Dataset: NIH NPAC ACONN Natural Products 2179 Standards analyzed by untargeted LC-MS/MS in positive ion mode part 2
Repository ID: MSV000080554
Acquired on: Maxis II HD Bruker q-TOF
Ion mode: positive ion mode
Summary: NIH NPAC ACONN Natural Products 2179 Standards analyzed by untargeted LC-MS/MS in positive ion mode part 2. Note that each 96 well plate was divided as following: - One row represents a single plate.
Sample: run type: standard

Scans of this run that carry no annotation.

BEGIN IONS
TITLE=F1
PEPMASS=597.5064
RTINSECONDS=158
136.9734 62
167.8577 45
170.9577 45
172.9947 41
182.0809 60
183.0863 56
184.0554 46
261.0843 43
414.2564 47
451.2520 44
451.4910 59
452.2315 106
499.9983 50
507.4999 73
519.4945 203
519.9922 105
528.4990 999
528.9986 274
529.4990 64
537.5016 85
563.9774 48
565.9738 49
END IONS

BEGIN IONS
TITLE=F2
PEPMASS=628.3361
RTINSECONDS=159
93.0705 83
109.1021 80
182.0834 462
183.0849 71
184.0623 84
198.0769 999
199.0798 74
210.0756 71
212.0911 471
221.1025 69
234.1154 92
238.1067 75
254.1032 95
256.1152 83
428.2454 100
446.2663 133
464.2634 418
465.2644 89
482.2235 70
482.2772 890
483.2816 209
528.4922 135
END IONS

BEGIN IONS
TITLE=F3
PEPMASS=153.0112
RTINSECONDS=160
74.9302 167
76.9515 77
78.9966 277
92.9974 74
97.0071 999
101.0147 286
104.9955 157
106.9717 64
108.9891 95
109.0099 142
110.0198 310
114.0858 110
118.0111 205
118.9846 72
122.9677 85
123.0070 348
126.9775 66
138.9999 116
140.9806 272
141.0189 304
141.9840 107
143.0159 64
END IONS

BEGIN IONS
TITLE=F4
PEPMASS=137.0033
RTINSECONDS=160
77.9875 227
86.0036 250
86.0611 46
86.9925 999
87.0360 47
87.9989 125
94.9875 53
95.0088 579
95.9974 885
97.0045 57
101.9978 59
104.0137 480
116.0075 163
125.0094 61
END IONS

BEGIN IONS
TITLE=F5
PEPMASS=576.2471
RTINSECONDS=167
119.0842 195
158.9964 153
161.0113 135
182.0769 165
191.1807 178
203.0293 145
219.0206 157
221.0167 118
237.0276 556
245.0347 139
261.0321 194
347.0703 131
395.3362 257
423.3264 243
425.1024 999
426.1035 196
432.2777 142
467.1124 364
485.1210 226
498.2347 133
507.2457 213
507.7513 131
END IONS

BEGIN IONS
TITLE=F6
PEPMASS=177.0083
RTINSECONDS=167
76.9982 53
77.9924 51
86.0030 376
86.9921 127
87.9984 110
95.0084 999
96.0051 278
104.0147 619
105.0111 229
107.0001 57
107.9981 72
116.0049 308
117.0048 157
117.9986 80
125.0107 128
126.0108 120
146.0063 57
147.0058 80
END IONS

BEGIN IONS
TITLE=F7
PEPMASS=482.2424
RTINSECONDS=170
135.0806 54
140.0703 74
168.0652 63
182.0816 701
183.0868 109
206.0779 53
220.1007 58
221.1076 53
222.1161 277
223.1215 48
234.1131 91
236.1288 80
237.1348 86
238.1464 93
239.1514 46
318.1702 299
336.1823 999
337.1847 128
421.2430 55
423.2551 89
END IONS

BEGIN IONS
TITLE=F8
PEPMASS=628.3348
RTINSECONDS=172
93.0714 94
109.1017 188
151.1113 124
168.0662 62
182.0823 182
183.0511 63
183.0870 70
197.0713 88
198.0766 999
199.0804 145
212.0934 527
213.0952 58
224.1288 65
252.1248 100
254.1005 115
428.2458 94
446.2491 115
462.2412 56
464.2664 360
481.2645 110
482.2766 856
483.2770 203
END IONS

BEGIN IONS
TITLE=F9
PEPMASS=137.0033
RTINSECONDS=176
76.9992 140
77.9883 350
86.0032 284
86.9936 988
88.0018 149
95.0091 975
95.9992 999
96.9992 100
103.9925 44
104.0139 411
105.0037 49
116.0046 374
125.0142 61
END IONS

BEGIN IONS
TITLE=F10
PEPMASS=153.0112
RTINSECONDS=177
70.9400 111
74.9318 161
78.9953 334
79.0214 150
85.1029 40
90.9627 70
92.9976 91
97.0084 999
101.0130 301
104.9577 82
104.9942 65
105.9364 89
108.9184 95
108.9808 61
118.0165 105
122.9413 60
123.0053 167
125.0111 90
126.9988 72
137.0264 79
141.0181 302
141.9845 87
END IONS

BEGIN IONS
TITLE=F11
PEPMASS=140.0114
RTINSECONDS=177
78.9610 126
78.9958 362
80.9885 172
87.9898 159
88.9926 86
92.9877 188
96.9690 139
97.0061 999
99.0026 385
108.9343 99
109.9439 102
115.0211 168
117.0126 100
124.9688 65
127.9517 277
131.9964 175
133.0030 135
END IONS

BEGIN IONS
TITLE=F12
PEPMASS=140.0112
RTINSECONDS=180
78.9974 125
80.9914 219
86.9951 145
97.0070 999
97.9947 60
99.0001 605
103.9128 83
110.0082 239
117.0132 139
118.9939 87
119.0112 105
124.9662 89
125.9761 165
126.9987 113
131.9945 95
END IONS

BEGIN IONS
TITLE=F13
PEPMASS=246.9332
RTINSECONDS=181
78.9960 44
79.0232 66
90.9039 278
97.0056 54
108.9137 144
125.0025 272
126.9218 82
140.9958 154
143.0124 231
143.9836 360
153.8934 312
159.0068 999
168.9180 523
168.9911 340
171.9054 685
186.9289 796
187.0035 725
189.9136 185
204.9421 84
END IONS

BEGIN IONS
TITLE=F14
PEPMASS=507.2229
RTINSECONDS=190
85.0285 400
119.0858 459
128.9861 290
131.0012 552
145.1026 264
149.0114 280
191.0234 362
195.0014 487
203.0228 549
209.0133 653
227.0257 424
251.0273 617
271.2056 519
281.0359 455
367.0920 270
390.2051 519
395.2987 265
413.3018 261
427.0932 289
429.2112 999
429.7094 475
438.2131 322
END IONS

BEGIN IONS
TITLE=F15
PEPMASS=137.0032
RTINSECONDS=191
77.9864 130
78.0646 41
85.9138 67
85.9380 41
86.0044 395
86.9935 928
87.0847 62
87.9256 78
87.9658 47
95.0087 999
95.9981 995
97.0051 69
101.9990 48
104.0137 508
115.9824 121
116.0058 347
116.9944 75
125.0125 248
END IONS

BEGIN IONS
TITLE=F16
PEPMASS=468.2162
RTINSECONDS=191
85.0634 193
116.9850 208
143.0082 287
147.1200 212
149.0126 276
161.0151 250
171.1174 214
176.9914 243
185.0140 297
189.0034 218
203.0231 177
221.0284 189
251.0222 316
253.1971 253
263.0329 265
271.1481 216
390.2026 662
395.2984 182
399.2132 187
429.2060 999
429.7165 195
430.2198 190
END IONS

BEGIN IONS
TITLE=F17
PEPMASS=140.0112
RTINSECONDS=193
70.9155 377
78.9969 213
79.0199 169
80.9880 166
88.9971 211
96.9792 266
97.0061 999
99.0083 355
104.9609 250
106.0107 188
110.0061 203
115.0234 207
117.0074 682
118.0157 171
120.0247 290
122.9881 188
123.9781 211
124.9651 787
124.9986 203
127.0312 123
131.9962 193
END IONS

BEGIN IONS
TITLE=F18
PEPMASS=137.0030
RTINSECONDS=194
76.9984 88
77.9874 319
86.0032 407
86.9924 609
87.9941 51
95.0094 999
95.9985 539
98.0095 51
102.9518 45
104.0145 648
116.0063 147
125.0104 93
END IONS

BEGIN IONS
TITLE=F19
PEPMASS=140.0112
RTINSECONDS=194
78.9960 461
80.9908 163
88.9923 408
96.9707 292
97.0084 999
99.0010 579
122.0193 171
123.9601 239
123.9844 231
125.9735 155
END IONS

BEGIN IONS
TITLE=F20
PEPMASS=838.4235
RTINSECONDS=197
85.0644 51
231.1033 60
233.0786 73
251.0941 99
259.1007 53
269.1059 49
277.1082 191
278.1149 41
295.1191 62
309.1344 71
327.1431 44
353.1599 504
354.1622 68
379.1766 502
380.1820 76
393.1924 94
411.2036 999
412.2066 194
428.2288 439
429.2338 78
END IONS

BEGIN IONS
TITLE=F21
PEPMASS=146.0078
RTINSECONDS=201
70.9572 789
71.9316 323
72.9256 199
72.9406 286
77.9818 295
85.9971 475
86.9947 754
89.9347 343
90.9501 483
91.9461 334
95.0101 501
95.9982 596
100.9417 185
104.0140 544
108.9557 672
116.9078 999
117.0552 267
117.9041 222
124.9919 492
130.0341 300
134.9165 256
135.9158 402
END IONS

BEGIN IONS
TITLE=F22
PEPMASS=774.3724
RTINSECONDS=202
127.0733 72
136.9772 66
154.9860 58
160.9905 56
172.9942 97
193.0497 43
213.0950 91
217.0892 44
259.0984 97
265.0963 58
277.1064 275
295.1193 96
296.1161 43
363.1945 45
365.1369 42
379.1326 119
379.1776 999
380.1838 204
396.2047 281
430.2784 65
637.0514 56
698.2590 45
END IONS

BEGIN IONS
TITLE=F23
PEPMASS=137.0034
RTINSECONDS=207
70.9803 58
77.0253 48
77.9885 127
78.9885 51
86.0014 366
86.9928 838
94.9011 59
95.0088 999
95.9988 882
96.9971 81
99.0051 132
104.0149 693
116.0049 187
116.9953 50
118.9897 44
END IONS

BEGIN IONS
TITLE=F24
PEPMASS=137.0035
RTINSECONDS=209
77.9878 515
78.9927 44
79.0193 44
83.0650 69
86.0030 317
86.9928 820
87.9303 43
91.9536 48
95.0088 999
95.9984 735
99.0090 45
99.9249 45
104.0142 519
108.0118 128
116.0047 202
116.9953 83
125.0117 58
END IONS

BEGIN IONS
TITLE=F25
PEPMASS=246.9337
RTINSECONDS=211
87.9063 47
90.9037 186
97.0105 41
99.0059 93
108.9133 137
124.9993 112
140.9980 151
143.0119 402
143.9815 256
148.0923 56
153.8922 265
159.0062 717
168.9176 563
168.9923 128
171.9043 601
173.9013 56
186.9287 999
187.0000 451
187.9240 41
189.9152 168
204.9397 88
206.1334 41
END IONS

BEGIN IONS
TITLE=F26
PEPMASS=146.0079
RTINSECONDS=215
70.9547 138
72.9279 415
72.9381 466
76.9992 144
86.0023 171
86.9930 370
88.9632 217
90.9465 225
95.0100 999
95.9957 140
97.9953 143
98.9678 181
104.0138 975
107.9754 181
108.9493 135
109.0007 142
115.1075 274
116.0071 188
116.9115 486
134.9219 195
135.9226 221
136.9199 169
END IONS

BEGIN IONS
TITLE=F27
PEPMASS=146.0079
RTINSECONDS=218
70.9558 60
71.9332 61
72.9382 119
77.9885 291
86.0034 226
86.9925 171
87.9980 167
88.9683 104
90.9486 210
91.9472 82
95.0088 999
95.0843 77
95.9983 512
97.0028 55
98.8954 99
104.0111 79
116.0050 68
116.8870 68
123.9922 76
125.9587 59
126.9799 77
134.9228 222
END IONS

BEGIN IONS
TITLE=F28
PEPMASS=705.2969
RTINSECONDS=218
83.0479 679
95.0490 937
182.0843 463
195.1059 402
213.0909 435
295.1296 297
323.1286 362
389.1738 379
416.1617 374
417.1741 599
418.1816 295
421.2024 322
434.1763 312
448.1800 310
449.1994 999
466.1929 443
467.2056 511
509.2209 719
525.2032 383
526.2161 674
527.2299 541
626.2736 332
END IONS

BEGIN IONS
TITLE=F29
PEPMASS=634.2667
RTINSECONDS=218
79.0270 61
95.0495 146
124.0384 999
183.0842 88
211.1081 52
243.1009 56
273.1297 57
279.0469 50
305.1120 58
345.1856 101
373.1776 56
383.1657 55
401.1788 77
402.1828 55
419.1898 143
433.2053 63
451.2191 92
452.2437 58
528.4980 96
560.6807 52
593.2589 72
634.2630 603
END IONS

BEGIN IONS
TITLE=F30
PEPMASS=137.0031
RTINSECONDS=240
77.0012 136
77.9864 187
78.0122 105
86.0047 457
86.9918 566
87.9295 69
87.9935 129
94.8813 81
95.0085 999
95.9981 451
97.0028 102
103.9958 89
104.0162 287
116.0028 177
117.9985 112
120.9642 69
125.0114 94
END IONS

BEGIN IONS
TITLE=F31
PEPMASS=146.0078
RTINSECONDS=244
71.9582 212
91.0558 146
94.9800 197
95.0125 999
95.9986 163
104.0148 434
120.0397 287
120.9532 180
133.9084 191
134.9205 196
END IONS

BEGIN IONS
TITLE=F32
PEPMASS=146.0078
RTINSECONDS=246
70.9525 224
86.0011 346
86.9936 256
95.0096 999
95.9984 546
104.0128 184
116.0050 156
123.9691 136
134.9132 162
136.9154 244
END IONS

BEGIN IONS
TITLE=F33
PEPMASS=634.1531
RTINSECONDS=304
90.9726 20
113.0615 27
169.0540 25
227.0445 21
280.1250 24
283.0697 21
285.0331 38
301.1231 31
304.0246 19
304.0508 28
333.7988 17
334.9610 21
357.0712 29
361.0390 22
375.1027 17
434.0441 21
434.2895 17
460.9163 16
488.1902 25
505.2289 20
510.0383 41
634.1520 999
END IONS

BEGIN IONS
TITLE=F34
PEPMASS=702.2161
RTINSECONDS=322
73.0473 256
91.0567 283
167.0556 243
223.0642 527
224.0643 112
225.0442 768
226.0424 147
281.0530 125
285.0109 583
286.0133 175
297.0837 155
299.0621 999
300.0621 182
303.0222 126
355.0709 709
356.0718 170
359.0286 409
371.1036 565
372.1037 165
429.0914 251
430.0885 134
445.1176 129
END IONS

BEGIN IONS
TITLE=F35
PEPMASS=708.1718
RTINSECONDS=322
80.9463 9
98.0581 10
184.8878 9
187.7763 14
260.8313 9
277.0769 8
283.0035 14
298.8880 9
299.0599 10
300.0760 10
357.0603 11
371.1569 18
419.2310 13
432.0878 12
435.0965 8
439.0364 10
449.1105 13
472.3467 13
572.0108 9
696.0851 12
704.8218 11
708.1718 999
END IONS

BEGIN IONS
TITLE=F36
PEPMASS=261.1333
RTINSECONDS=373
79.0106 52
90.9569 33
92.9446 49
107.9454 34
124.9352 52
128.0628 42
133.9619 46
139.9255 37
142.9447 47
146.0784 87
152.9795 51
154.9469 147
156.9604 102
159.0801 58
164.0060 37
170.9971 197
172.9555 72
176.0008 74
192.9602 47
194.0111 67
206.1165 40
261.1319 999
END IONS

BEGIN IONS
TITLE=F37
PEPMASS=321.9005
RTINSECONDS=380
90.9739 140
122.9323 143
137.9278 494
138.9353 235
152.9517 999
153.9592 963
155.9577 244
156.9472 371
166.9362 368
170.9624 801
208.8649 171
210.8648 288
220.8755 145
224.8853 356
226.8965 154
240.8802 145
252.8762 376
254.8850 170
270.8885 918
280.8681 698
288.9008 786
298.8845 948
END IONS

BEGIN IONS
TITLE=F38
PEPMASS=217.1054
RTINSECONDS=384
80.9470 134
97.9457 94
116.9680 122
131.0822 143
133.9296 53
138.9373 160
193.9206 112
217.1052 999
END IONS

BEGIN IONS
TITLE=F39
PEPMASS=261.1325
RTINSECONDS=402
79.0203 74
92.9495 43
122.9253 61
122.9385 66
128.0597 43
133.0663 41
139.9243 68
152.9531 56
152.9865 41
154.9457 43
156.9623 96
159.0994 63
164.0702 40
170.9958 168
172.9619 103
189.0066 124
194.0099 67
212.0260 49
218.9679 36
228.8983 59
238.0018 37
261.1316 999
END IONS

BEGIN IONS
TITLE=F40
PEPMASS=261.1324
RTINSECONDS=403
117.9476 47
127.9762 40
128.0423 57
136.9035 37
140.9512 38
152.9343 40
152.9870 48
154.9473 195
154.9683 50
156.9666 41
161.0936 50
163.0733 42
164.9400 69
170.9986 64
172.9588 151
179.0108 46
182.9454 42
184.9452 49
190.9846 75
194.0134 125
256.8867 59
261.1301 999
END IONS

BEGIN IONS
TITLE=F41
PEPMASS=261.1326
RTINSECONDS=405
79.0178 82
104.9059 33
115.9696 32
116.9729 81
124.9326 37
139.9313 36
146.0742 39
152.0719 39
152.9542 37
154.9527 66
156.9651 46
161.0895 59
170.9948 166
187.9487 51
190.9872 89
194.0136 152
201.0972 49
203.8935 63
210.8845 30
238.0025 38
246.9030 33
261.1299 999
END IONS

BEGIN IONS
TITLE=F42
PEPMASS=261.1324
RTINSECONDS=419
79.0168 36
79.0280 42
79.0529 46
119.0845 51
123.9199 37
124.9347 82
128.0458 41
146.9520 46
152.9876 69
153.9688 60
154.9492 177
155.9558 173
156.9618 151
161.0973 45
170.9923 115
173.0007 36
175.9939 42
189.0083 62
194.0093 78
233.9072 69
244.0547 41
261.1309 999
END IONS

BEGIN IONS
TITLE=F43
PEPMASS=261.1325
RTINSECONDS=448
79.0201 36
104.9076 36
115.9458 39
116.9716 34
121.0681 62
128.0642 51
131.0495 38
139.9076 49
141.0705 30
145.0637 104
149.0560 37
155.0925 43
155.9489 72
156.9641 54
161.0980 46
173.0187 60
179.1145 35
184.9323 41
207.1303 33
214.9481 38
245.1571 31
261.1319 999
END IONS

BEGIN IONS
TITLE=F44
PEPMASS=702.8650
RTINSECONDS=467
90.9760 400
158.9648 469
226.9520 999
294.9422 92
362.9277 335
430.9155 257
END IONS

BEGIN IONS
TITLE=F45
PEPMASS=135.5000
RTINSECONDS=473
70.9577 55
72.9353 80
77.9876 178
79.0232 57
80.0112 55
85.9280 85
86.0029 312
86.9672 102
86.9922 633
88.9692 126
90.9458 287
92.9741 59
94.9814 81
95.0102 999
96.0001 496
100.9443 136
104.0101 249
108.0160 98
108.9575 173
117.9703 69
119.9342 58
126.9630 60
END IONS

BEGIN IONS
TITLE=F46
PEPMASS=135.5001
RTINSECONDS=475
70.9553 208
72.9347 426
76.9992 76
77.9818 179
78.9979 86
86.0032 137
86.9915 325
87.9036 117
88.9142 95
88.9917 61
89.9418 79
89.9615 57
90.9479 432
95.0078 999
95.9997 487
100.9436 135
104.0145 344
107.9931 82
108.9567 206
112.9581 51
116.9092 148
128.9910 60
END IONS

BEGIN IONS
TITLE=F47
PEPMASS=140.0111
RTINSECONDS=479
78.9961 92
80.9902 92
88.9937 271
94.9722 112
96.0065 64
96.9720 60
97.0073 999
99.0015 656
100.9952 99
101.9961 68
104.9597 93
110.0116 118
117.0024 52
118.0137 66
118.9877 58
119.0150 166
122.9502 58
124.1269 67
124.9655 114
125.0011 58
126.9914 60
127.9515 117
END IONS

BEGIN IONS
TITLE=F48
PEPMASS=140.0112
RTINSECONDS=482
78.9957 236
86.0018 45
86.9898 64
88.9907 222
90.9887 80
95.9991 56
97.0073 999
99.0036 685
101.9895 194
108.9692 87
110.0082 307
112.0067 46
120.9886 60
122.0192 53
122.9453 51
123.9798 65
124.9636 310
124.9994 104
125.9784 53
126.9777 56
127.9523 102
135.9681 43
END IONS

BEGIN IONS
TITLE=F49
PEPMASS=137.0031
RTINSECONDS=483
76.9980 45
77.9877 271
80.0082 48
86.0033 232
86.9933 862
87.9979 132
95.0094 999
95.9985 673
97.0019 92
102.9513 45
104.0139 476
105.0168 49
107.0006 45
108.0113 42
116.0054 93
125.0128 76
END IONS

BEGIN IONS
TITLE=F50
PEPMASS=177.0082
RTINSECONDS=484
76.9972 123
77.9880 64
86.0040 250
86.9991 105
87.9962 89
95.0084 999
96.0053 452
97.0038 116
104.0142 379
105.0113 139
107.9951 51
108.9940 41
116.0066 316
117.0038 151
117.9994 107
125.0113 99
126.0088 89
146.0082 77
147.0061 104
END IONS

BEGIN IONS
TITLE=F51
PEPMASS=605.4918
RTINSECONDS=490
150.9489 104
152.9474 508
153.9494 91
154.9484 40
155.9318 122
168.9624 92
170.9580 823
172.9527 72
173.9429 93
188.9703 115
247.9335 129
321.9274 98
433.9379 54
489.4825 60
537.4825 42
545.4879 999
545.9505 46
545.9906 130
546.4896 94
565.9746 57
566.4841 103
575.4938 154
END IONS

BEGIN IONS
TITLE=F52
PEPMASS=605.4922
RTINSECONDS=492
135.9292 65
137.9237 76
150.9498 109
152.9470 562
154.9445 74
155.9323 117
168.9638 111
170.9579 949
173.9431 55
188.9682 302
245.9375 54
247.9140 112
247.9285 110
320.9181 102
321.9272 67
536.4799 110
545.4890 999
545.9821 177
546.4894 105
565.9671 187
566.4904 170
575.4906 292
END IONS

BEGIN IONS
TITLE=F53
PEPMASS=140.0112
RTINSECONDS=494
78.9971 125
80.9921 114
81.0171 88
84.0129 81
88.9905 90
90.9889 51
96.9772 43
97.0068 999
99.0035 242
101.9915 47
107.9450 43
108.9927 54
117.0159 137
118.9884 74
119.0131 77
120.9851 42
122.9719 43
124.9659 168
124.9945 45
126.9960 63
127.9529 80
131.9935 51
END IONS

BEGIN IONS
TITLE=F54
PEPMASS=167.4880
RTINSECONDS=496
72.9370 171
79.0203 214
90.9484 311
92.9924 158
99.0075 99
100.0004 855
100.9883 116
101.9982 843
108.0150 496
108.9558 305
109.0087 292
110.0118 151
116.9082 158
120.9814 157
123.9913 194
134.9168 147
134.9557 999
138.0195 120
138.9947 234
150.9532 172
152.9659 336
155.9452 103
END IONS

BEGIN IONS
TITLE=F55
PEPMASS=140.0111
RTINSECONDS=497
78.9671 98
78.9962 415
80.9916 95
90.9824 114
92.9875 90
95.0116 147
95.0625 69
97.0076 999
99.0035 231
99.0756 72
106.9450 88
108.9715 74
109.9768 110
110.9838 59
117.0120 86
122.9882 258
123.9745 75
124.9638 76
125.9720 279
END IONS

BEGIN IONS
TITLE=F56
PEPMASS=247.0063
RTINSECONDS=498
90.9027 102
109.9767 74
125.0014 139
125.9705 60
140.9969 162
143.0121 475
143.9835 351
153.8937 123
159.0070 999
168.9170 139
168.9918 254
171.9040 236
171.9884 60
186.9285 245
187.0019 764
189.9128 43
END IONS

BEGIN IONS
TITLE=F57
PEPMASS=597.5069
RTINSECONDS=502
95.0094 82
152.9506 92
154.9844 213
172.9966 77
247.9334 130
317.8712 66
321.9298 61
404.4832 71
451.4978 149
453.9440 89
498.4958 131
507.4550 65
507.4935 232
507.5269 156
519.4962 246
519.9959 85
528.4995 999
528.9941 262
529.4936 110
537.4962 153
546.9898 63
565.9662 282
END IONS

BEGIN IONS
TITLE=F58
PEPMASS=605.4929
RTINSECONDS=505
137.9236 69
150.9490 60
152.9479 455
155.9345 160
168.9595 51
170.9579 999
173.9435 132
188.9691 221
247.9341 124
248.9303 49
319.9350 58
489.4837 103
536.4787 72
536.9808 73
544.4861 60
545.4890 854
545.9891 101
546.4921 185
547.4987 62
566.9724 66
575.4924 267
576.4880 74
END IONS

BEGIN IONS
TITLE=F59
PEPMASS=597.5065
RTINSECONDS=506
95.0054 88
136.9745 113
154.9846 60
176.9991 62
247.9335 89
248.9978 57
263.9275 72
274.8139 66
424.8625 60
442.5006 68
451.4939 195
498.4959 153
507.4955 134
519.4877 291
528.4248 86
528.4970 999
528.9975 367
529.5103 73
537.4850 70
538.0076 103
545.4780 64
545.9526 88
END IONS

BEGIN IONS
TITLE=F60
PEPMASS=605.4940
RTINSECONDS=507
137.9237 43
152.9476 509
155.9335 215
168.9654 70
170.9579 900
173.9441 147
188.9667 175
245.9329 42
247.9317 145
321.9311 118
489.4812 43
535.9857 44
536.4844 108
545.4899 999
545.9899 359
546.4875 137
563.9686 91
565.9631 138
566.4886 76
575.4942 104
END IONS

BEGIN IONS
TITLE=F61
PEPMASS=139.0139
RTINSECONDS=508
78.9961 321
79.0210 93
86.9922 66
88.9922 92
91.9864 72
97.0074 999
99.0016 49
104.9569 66
108.9902 158
122.9629 61
123.9738 66
END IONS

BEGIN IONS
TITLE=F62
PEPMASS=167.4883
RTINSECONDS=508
72.9359 423
78.0085 244
79.0039 288
79.0218 172
90.9460 196
92.0096 177
97.0057 313
100.0000 999
101.9995 685
102.9695 202
108.0169 655
109.0042 674
110.0045 196
111.0036 350
116.9108 227
123.9906 397
133.9821 183
134.9548 648
150.9510 217
152.9278 179
152.9649 835
154.9468 191
END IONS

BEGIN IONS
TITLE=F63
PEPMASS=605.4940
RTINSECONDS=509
137.9221 85
152.9472 441
154.9465 41
155.9338 87
168.9586 61
170.9585 999
173.9444 125
188.9663 189
247.9270 111
536.4908 43
544.4904 47
545.4921 427
545.9940 101
565.9733 68
575.9868 46
END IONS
